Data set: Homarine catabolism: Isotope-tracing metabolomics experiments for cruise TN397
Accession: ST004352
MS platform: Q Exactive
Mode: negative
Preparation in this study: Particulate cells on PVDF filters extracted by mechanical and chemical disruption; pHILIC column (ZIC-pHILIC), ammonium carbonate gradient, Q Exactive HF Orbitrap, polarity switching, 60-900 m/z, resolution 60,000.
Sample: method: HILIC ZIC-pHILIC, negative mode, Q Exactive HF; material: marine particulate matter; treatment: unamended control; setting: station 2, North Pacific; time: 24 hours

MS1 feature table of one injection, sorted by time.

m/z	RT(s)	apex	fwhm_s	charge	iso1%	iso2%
319.0275	678	9.4e4	8	-	-	-
100.0029	678	7.3e4	9	-	-	-
167.0431	678	7.0e4	8	-	-	-
241.0120	678	5.9e4	4	-	-	-
203.0560	678	5.0e4	8	-	-	-
88.0393	679	5.1e5	8	-	-	-
185.0412	679	5.2e4	7	-	-	-
162.0778	679	4.7e4	6	-	-	-
101.0345	680	6.8e4	24	-	-	-
80.9157	682	2.5e5	6	-	-	-
84.0192	682	1.7e5	6	-	-	-
118.0500	682	1.3e5	12	-	-	-
125.0347	682	1.1e5	16	-	-	-
174.0778	682	6.8e4	9	-	-	-
96.0080	682	6.6e4	46	-	-	-
151.0617	682	6.3e4	4	-	-	-
161.0825	682	6.2e4	8	-	-	-
228.0888	682	5.9e4	14	-	-	-
164.0822	682	5.6e4	6	-	-	-
137.0459	682	5.6e4	6	-	-	-
145.0512	683	4.5e5	6	-	-	-
148.0509	683	3.5e5	6	-	-	-
131.0355	683	3.4e5	6	-	-	-
120.0557	683	3.3e5	11	-	-	-
136.0508	683	3.3e5	8	-	-	-
133.0510	683	3.2e5	5	-	-	-
134.0351	683	2.9e5	6	-	-	-
122.0350	683	2.9e5	6	-	-	-
163.0619	683	2.6e5	6	-	-	-
66.0085	683	2.6e5	5	-	-	-
95.0240	683	2.4e5	14	-	-	-
118.0400	683	2.4e5	5	-	-	-
171.0670	683	2.3e5	6	-	-	-
124.0507	683	2.3e5	6	-	-	-
108.0193	683	2.3e5	5	-	-	-
78.9178	683	2.2e5	6	-	-	-
175.0619	683	2.1e5	5	-	-	-
90.0087	683	2.1e5	5	-	-	-
159.0669	683	2.0e5	5	-	-	-
111.0553	683	1.8e5	39	-	-	-
147.0668	683	1.8e5	5	-	-	-
162.0666	683	1.7e5	4	-	-	-
186.0780	683	1.7e5	6	-	-	-
189.0777	683	1.3e5	10	-	-	-
149.0461	683	1.2e5	7	-	-	-
135.0667	683	1.2e5	4	-	-	-
177.0777	683	1.2e5	5	-	-	-
146.0715	683	1.2e5	9	-	-	-
119.0241	683	1.1e5	10	-	-	-
160.0620	683	1.1e5	6	-	-	-
172.0622	683	1.1e5	7	-	-	-
108.0557	683	1.0e5	6	-	-	-
173.0826	683	1.0e5	8	-	-	-
116.0244	683	9.2e4	15	-	-	-
202.0732	683	9.2e4	6	-	-	-
152.0458	683	9.1e4	8	-	-	-
67.0289	683	9.0e4	39	-	-	-
190.0730	683	8.4e4	6	-	-	-
160.0509	683	8.4e4	13	-	-	-
94.0287	683	8.2e4	28	-	-	-
198.0783	683	7.8e4	9	-	-	-
94.0400	683	7.5e4	6	-	-	-
184.0624	683	7.4e4	11	-	-	-
187.0620	683	7.2e4	9	-	-	-
133.0398	683	7.1e4	8	-	-	-
110.0430	683	7.0e4	31	-	-	-
134.0715	683	6.5e4	22	-	-	-
216.0890	683	6.5e4	8	-	-	-
200.0939	683	6.4e4	9	-	-	-
165.0776	683	6.3e4	12	-	-	-
146.0352	683	6.2e4	12	-	-	-
166.0616	683	6.2e4	8	-	-	-
219.0508	683	6.1e4	6	-	-	-
183.0672	683	5.7e4	4	-	-	-
215.0328	683	5.5e4	27	-	-	-
139.0504	683	5.2e4	20	-	-	-
115.0503	683	5.2e4	12	-	-	-
94.0035	683	4.8e4	5	-	-	-
126.0299	683	4.8e4	5	-	-	-
185.0825	683	4.4e4	9	-	-	-
157.0513	684	2.1e5	5	-	-	-
121.0397	684	1.1e5	12	-	-	-
132.9834	684	7.7e4	18	-	-	-
135.0555	684	6.3e4	10	-	-	-
158.0717	684	5.5e4	7	-	-	-
99.0440	684	5.5e4	7	-	-	-
239.1063	684	4.9e4	9	-	-	-
164.0459	684	4.9e4	5	-	-	-
115.0390	685	2.5e5	15	-	-	-
112.9982	685	1.4e5	58	-	-	-
214.0810	685	1.1e5	17	-	-	-
61.9982	686	1.2e5	173	-	-	-
138.0318	687	1.2e5	8	-	-	-
140.9648	687	5.2e4	15	-	-	-
243.0988	688	3.1e5	9	-	-	-
157.0114	688	6.1e4	39	-	-	-
199.1700	688	4.9e4	23	-	-	-
148.9611	688	4.8e4	6	-	-	-
71.0127	689	4.6e5	12	-	-	-
61.0360	691	1.0e5	27	-	-	-
213.0736	692	1.1e5	8	-	-	-
130.0613	693	6.3e4	10	-	-	-
161.0452	694	1.3e5	28	-	-	-
292.0726	694	8.0e4	13	-	-	-
197.0216	695	1.7e5	12	-	-	-
278.0008	695	1.6e5	6	-	-	-
256.0957	696	1.4e5	11	-	-	-
242.0801	696	8.1e4	10	-	-	-
100.0030	696	6.7e4	35	-	-	-
169.0976	696	5.4e4	5	-	-	-
152.0458	696	5.1e4	8	-	-	-
164.0710	697	2.3e5	14	-	-	-
78.9579	697	9.5e4	12	-	-	-
188.0560	698	3.5e5	13	-	-	-
147.0291	698	2.4e5	17	-	-	-
143.1069	698	1.8e5	131	-	-	-
119.0241	698	6.2e4	9	-	-	-
162.0778	698	5.3e4	7	-	-	-
133.0591	698	5.2e4	5	-	-	-
215.0329	698	4.8e4	5	-	-	-
173.9569	698	4.1e5	11	1	20	-
156.9433	698	6.3e4	17	-	-	-
232.9246	699	4.8e5	9	-	-	-
174.9542	699	2.8e5	11	-	-	-
310.9024	699	2.4e5	8	-	-	-
283.2646	699	1.4e5	71	-	-	-
233.9242	699	9.2e4	6	-	-	-
214.0807	699	8.8e4	31	-	-	-
311.9019	699	4.7e4	5	-	-	-
286.9123	700	3.7e5	8	-	-	-
134.9597	700	1.6e5	15	-	-	-
288.9093	700	1.5e5	8	-	-	-
77.9685	700	1.3e5	16	-	-	-
235.9536	700	9.8e4	21	-	-	-
190.0729	700	7.7e4	5	-	-	-
132.9534	700	7.5e4	13	-	-	-
202.0732	700	7.0e4	19	-	-	-
209.9339	701	1.8e5	12	-	-	-
87.0076	701	1.7e5	236	-	-	-
292.8918	701	1.3e5	9	-	-	-
155.9462	701	1.2e5	10	-	-	-
211.9311	701	8.6e4	8	-	-	-
364.8892	701	6.9e4	8	-	-	-
117.0911	701	6.3e4	78	-	-	-
96.9837	702	2.4e5	19	-	-	-
255.2333	702	2.2e5	101	-	-	-
61.0360	702	1.1e5	27	-	-	-
78.9657	702	1.1e5	27	-	-	-
226.9196	702	5.6e4	15	-	-	-
152.9704	702	5.2e4	7	-	-	-
91.0210	703	2.9e5	227	-	-	-
194.9055	703	2.3e5	22	-	-	-
130.9564	703	1.7e5	13	-	-	-
61.0271	703	1.2e5	22	-	-	-
346.0562	704	2.9e5	27	-	-	-
397.9888	704	2.1e5	9	-	-	-
129.0912	705	1.3e5	82	-	-	-
181.0137	706	2.3e5	13	-	-	-
103.0583	706	1.5e5	13	-	-	-
87.0189	706	9.7e4	26	-	-	-
95.0276	706	8.2e4	17	-	-	-
257.9393	707	6.6e4	24	-	-	-
173.0562	707	6.6e4	12	-	-	-
211.0375	708	4.3e5	10	-	-	-
202.0032	708	6.8e4	21	-	-	-
259.0414	708	5.9e4	5	-	-	-
108.0387	708	5.8e4	5	-	-	-
80.0107	708	4.8e4	11	-	-	-
94.9307	708	1.0e5	22	-	-	-
145.9519	708	9.6e4	11	-	-	-
129.0297	708	6.2e4	53	-	-	-
146.1369	708	5.3e4	10	-	-	-
112.0142	708	4.5e4	9	-	-	-
170.9963	709	1.1e5	25	-	-	-
134.8937	709	5.8e4	19	-	-	-
186.0254	710	2.4e5	18	-	-	-
315.0693	710	1.5e5	14	-	-	-
315.0811	710	1.5e5	14	-	-	-
147.0421	710	1.1e5	9	-	-	-
71.0127	710	8.1e4	20	-	-	-
61.0431	711	6.6e4	7	-	-	-
129.0548	711	5.8e4	4	-	-	-
74.0236	712	5.1e5	15	-	-	-
168.0272	712	2.4e5	20	-	-	-
129.0184	712	1.0e5	15	-	-	-
205.1595	712	9.1e4	44	-	-	-
135.0667	712	7.3e4	22	-	-	-
226.9196	712	4.7e4	11	-	-	-
121.0509	713	2.7e5	19	-	-	-
110.0349	713	2.5e5	11	-	-	-
130.0401	713	2.4e5	17	-	-	-
84.0080	713	2.4e5	79	-	-	-
171.0670	713	2.2e5	19	-	-	-
157.0513	713	2.1e5	18	-	-	-
65.9974	713	1.9e5	10	-	-	-
175.0619	713	1.7e5	12	-	-	-
146.0715	713	1.0e5	29	-	-	-
119.0241	713	9.6e4	15	-	-	-
100.0393	713	9.3e4	33	-	-	-
173.0826	713	9.0e4	23	-	-	-
80.0107	713	5.0e4	9	-	-	-
145.0512	714	4.8e5	17	-	-	-
136.0507	714	3.5e5	18	-	-	-
81.0447	714	3.3e5	176	-	-	-
86.0236	714	2.9e5	60	-	-	-
134.0351	714	2.5e5	20	-	-	-
150.0665	714	2.4e5	16	-	-	-
124.0507	714	2.3e5	25	-	-	-
123.0554	714	2.2e5	18	-	-	-
97.0396	714	2.2e5	19	-	-	-
111.0554	714	2.0e5	15	-	-	-
159.0669	714	1.9e5	17	-	-	-
90.0087	714	1.6e5	15	-	-	-
217.0828	714	1.5e5	16	-	-	-
138.0664	714	1.5e5	16	-	-	-
114.0187	714	1.4e5	18	-	-	-
137.0348	714	9.7e4	34	-	-	-
191.0193	714	9.6e4	16	-	-	-
116.0244	714	9.5e4	11	-	-	-
94.0287	714	9.5e4	12	-	-	-
187.0620	714	9.3e4	18	-	-	-
160.0509	714	9.1e4	19	-	-	-
96.0081	714	8.7e4	7	-	-	-
123.0190	714	7.6e4	25	-	-	-
152.0458	714	6.8e4	18	-	-	-
165.0775	714	6.6e4	17	-	-	-
158.0464	714	6.0e4	16	-	-	-
73.0158	714	5.6e4	12	-	-	-
112.0394	714	5.0e4	12	-	-	-
201.0781	714	4.6e4	4	-	-	-
195.0506	714	4.5e4	5	-	-	-
82.0287	715	3.2e5	22	-	-	-
99.0189	715	2.1e5	81	-	-	-
107.0240	715	1.8e5	17	-	-	-
194.9965	715	1.7e5	15	-	-	-
272.0545	715	1.4e5	13	-	-	-
76.0029	715	1.3e5	15	-	-	-
69.0083	715	1.2e5	20	-	-	-
144.0559	715	1.1e5	12	-	-	-
96.0556	715	1.1e5	20	-	-	-
211.9120	715	7.9e4	15	-	-	-
140.0457	715	7.8e4	7	-	-	-
248.7662	715	5.6e4	9	-	-	-
337.0513	715	4.9e4	6	-	-	-
120.0557	716	3.7e5	20	-	-	-
61.1154	716	2.7e5	28	-	-	-
121.0397	716	1.2e5	13	-	-	-
198.0782	716	8.8e4	23	-	-	-
190.0729	716	8.4e4	20	-	-	-
72.0080	716	7.8e4	33	-	-	-
318.0586	717	5.3e5	16	-	-	-
105.0448	717	3.3e5	20	-	-	-
61.0368	717	9.3e4	17	-	-	-
183.0671	717	5.9e4	21	-	-	-
159.0293	717	1.1e5	24	-	-	-
76.9869	718	2.3e5	19	-	-	-
87.0440	719	4.0e5	115	-	-	-
148.0510	719	2.5e5	20	-	-	-
138.0301	719	8.0e4	17	-	-	-
135.9700	719	5.1e4	25	-	-	-
166.0617	719	4.4e4	13	-	-	-
319.0508	720	2.5e5	14	-	-	-
122.0350	720	2.5e5	12	-	-	-
151.0392	720	5.6e4	24	-	-	-
216.0890	720	5.5e4	35	-	-	-
104.0243	720	5.4e4	8	-	-	-
339.0367	720	4.5e4	8	-	-	-
319.0600	721	1.3e5	16	-	-	-
112.0142	721	5.0e4	56	-	-	-
228.0698	722	5.3e4	16	-	-	-
171.1385	722	5.3e4	11	-	-	-
209.9339	724	5.8e4	33	-	-	-
286.9122	725	7.2e4	33	-	-	-
148.9611	727	5.7e4	6	-	-	-
91.0389	727	5.5e4	37	-	-	-
377.0862	727	5.0e4	13	-	-	-
248.7665	727	4.7e4	7	-	-	-
214.0805	728	1.1e5	17	-	-	-
152.9704	728	6.1e4	45	-	-	-
94.9307	728	5.7e4	10	-	-	-
107.0370	728	4.7e4	26	-	-	-
341.1092	729	3.3e5	10	1	13	-
232.9246	729	1.5e5	37	-	-	-
174.0403	729	7.2e4	14	-	-	-
122.0349	729	1.7e5	11	-	-	-
142.0502	729	5.3e4	11	-	-	-
162.0779	729	4.6e4	6	-	-	-
310.9025	731	5.6e4	31	-	-	-
131.0817	732	1.7e5	10	-	-	-
174.0878	732	1.4e5	12	-	-	-
138.0300	734	5.6e4	40	-	-	-
61.0270	735	1.0e5	24	-	-	-
244.0592	735	9.6e4	19	-	-	-
115.0027	735	8.5e4	13	-	-	-
154.0114	735	6.8e4	18	-	-	-
88.0393	736	4.7e5	12	-	-	-
172.0097	736	1.3e5	11	-	-	-
305.9957	736	5.4e4	6	-	-	-
182.0582	737	8.7e4	12	-	-	-
215.0096	737	4.8e4	26	-	-	-
171.1385	738	5.1e4	11	-	-	-
108.0386	738	4.5e4	7	-	-	-
76.9869	739	1.9e5	6	-	-	-
61.0431	739	4.5e4	19	-	-	-
147.0669	741	1.7e5	7	-	-	-
166.0286	741	1.0e5	12	-	-	-
152.0458	741	8.3e4	17	-	-	-
127.0503	741	7.4e4	18	-	-	-
76.0028	741	6.8e4	15	-	-	-
119.0605	741	6.7e4	53	-	-	-
150.0301	741	5.0e4	9	-	-	-
165.0775	741	4.7e4	4	-	-	-
94.0036	741	4.4e4	5	-	-	-
273.0386	741	9.9e4	12	-	-	-
78.9579	741	7.9e4	25	-	-	-
173.9569	742	2.0e5	39	-	-	-
154.9466	743	5.0e5	44	-	-	-
174.9542	743	1.5e5	38	-	-	-
113.0234	744	4.6e4	26	-	-	-
123.0554	746	2.0e5	18	-	-	-
135.0668	746	4.4e4	41	-	-	-
165.0775	747	4.6e4	65	-	-	-
116.9275	748	1.9e5	70	-	-	-
92.0495	748	1.3e5	121	-	-	-
93.0194	748	5.4e4	24	-	-	-
161.0827	749	5.2e4	6	-	-	-
174.0403	750	8.2e4	12	-	-	-
155.9462	752	6.3e4	48	-	-	-
82.9598	752	5.9e4	64	-	-	-
214.0791	753	8.0e4	14	-	-	-
306.0500	753	6.6e4	14	-	-	-
80.0107	753	4.7e4	73	-	-	-
213.0736	754	1.0e5	8	-	-	-
214.0811	754	9.3e4	21	-	-	-
61.0431	754	5.9e4	6	-	-	-
139.0504	754	4.5e4	65	-	-	-
112.9982	754	1.4e5	46	-	-	-
245.1144	754	6.2e4	12	-	-	-
210.0593	755	1.2e5	28	-	-	-
172.0622	755	8.7e4	19	-	-	-
157.0114	755	5.4e4	24	-	-	-
98.0237	758	1.8e5	175	-	-	-
76.0028	758	1.1e5	5	-	-	-
228.0698	758	6.2e4	36	-	-	-
73.0157	758	6.0e4	113	-	-	-
104.0243	758	5.6e4	10	-	-	-
94.0036	758	5.4e4	8	-	-	-
84.0273	758	5.2e4	12	-	-	-
162.0778	758	4.4e4	10	-	-	-
61.1153	760	2.1e5	12	-	-	-
99.0077	760	6.1e4	15	-	-	-
135.9701	760	5.8e4	32	-	-	-
73.0284	761	3.0e5	132	-	-	-
122.0349	761	2.1e5	19	-	-	-
84.0080	761	1.7e5	43	-	-	-
98.9729	761	5.3e4	44	-	-	-
129.0184	762	1.3e5	16	-	-	-
140.0456	762	6.0e4	14	-	-	-
215.0096	762	5.7e4	19	-	-	-
108.0386	762	5.2e4	12	-	-	-
201.0779	762	4.4e4	10	-	-	-
171.0058	763	3.8e5	20	-	-	-
231.0986	763	6.8e4	10	-	-	-
316.0456	763	6.2e4	8	-	-	-
164.0823	763	4.9e4	17	-	-	-
193.0715	764	1.0e5	15	-	-	-
129.0912	765	1.1e5	44	-	-	-
87.0440	766	2.8e5	23	-	-	-
123.0554	767	2.3e5	52	-	-	-
211.9119	767	6.3e4	18	-	-	-
112.0393	767	5.5e4	11	-	-	-
212.2357	767	4.7e4	9	-	-	-
248.7662	767	4.6e4	9	-	-	-
92.9588	768	6.0e4	158	-	-	-
61.0014	770	3.5e5	9	-	-	-
167.9966	770	2.0e5	12	-	-	-
133.0398	770	6.8e4	16	-	-	-
61.0368	770	6.0e4	19	-	-	-
101.0233	771	3.4e5	12	-	-	-
323.0290	772	1.6e5	15	-	-	-
129.0912	772	1.1e5	28	-	-	-
61.0271	772	1.1e5	42	-	-	-
214.0804	772	8.9e4	13	-	-	-
606.0754	772	7.6e4	12	-	-	-
66.0085	773	2.0e5	15	-	-	-
76.9868	773	1.7e5	9	-	-	-
275.1252	773	1.2e5	12	-	-	-
61.0267	773	8.1e4	15	-	-	-
276.9889	773	5.6e4	10	-	-	-
200.0939	773	4.9e4	10	-	-	-
116.9275	774	1.6e5	72	-	-	-
104.0243	774	4.8e4	14	-	-	-
61.0173	775	4.8e5	4	-	-	-
111.0189	776	1.1e5	58	-	-	-
190.0729	777	6.5e4	26	-	-	-
177.0399	778	3.6e5	12	-	-	-
341.1093	778	5.5e4	15	-	-	-
150.0302	778	4.4e4	16	-	-	-
159.0292	779	8.3e4	12	-	-	-
98.0348	779	5.2e4	127	-	-	-
